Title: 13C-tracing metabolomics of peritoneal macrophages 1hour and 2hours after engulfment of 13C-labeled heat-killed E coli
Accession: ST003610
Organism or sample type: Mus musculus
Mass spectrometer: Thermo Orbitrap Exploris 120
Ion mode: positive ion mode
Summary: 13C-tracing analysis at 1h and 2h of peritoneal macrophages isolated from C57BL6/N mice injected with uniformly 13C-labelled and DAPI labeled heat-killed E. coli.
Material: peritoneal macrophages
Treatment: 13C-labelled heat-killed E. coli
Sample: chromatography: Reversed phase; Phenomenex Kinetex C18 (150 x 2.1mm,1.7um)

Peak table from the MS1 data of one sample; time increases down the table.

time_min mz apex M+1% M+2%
0.72 172.956 2.6e5 - -
0.72 443.986 1.2e5 - -
0.72 218.984 9.5e4 - -
0.72 349.018 7.2e4 - -
0.72 291.907 4.6e4 - -
0.72 252.944 4.2e4 - -
0.72 448.291 3.8e4 - -
0.72 171.149 1.5e5 - -
0.72 193.930 1.3e5 - -
0.72 224.948 1.2e5 - -
0.72 167.013 1.1e5 - -
0.72 234.957 8.9e4 - -
0.73 141.114 2.8e5 - -
0.73 125.986 2.0e5 - -
0.73 187.000 1.4e5 - -
0.73 90.008 6.0e4 - -
0.73 110.522 6.8e4 - -
0.74 294.101 2.4e5 - -
0.74 145.990 5.1e4 - -
0.74 134.039 4.4e4 - -
0.74 94.045 2.8e5 - -
0.74 83.038 7.0e4 - -
0.75 110.020 9.0e5 - -
0.75 102.034 6.5e5 - -
0.75 127.979 8.4e4 - -
0.75 337.015 5.5e4 - -
0.75 210.009 4.9e4 - -
0.75 106.520 4.6e4 - -
0.75 227.201 4.2e4 - -
0.75 140.996 6.9e4 - -
0.76 168.983 1.3e5 - -
0.76 178.991 1.0e5 - -
0.76 105.520 5.8e4 - -
0.76 186.009 5.4e4 - -
0.76 111.519 5.4e4 - -
0.76 165.983 5.2e4 - -
0.76 97.534 5.1e4 - -
0.76 139.988 4.0e4 - -
0.76 110.522 9.4e4 - -
0.76 181.996 6.5e4 - -
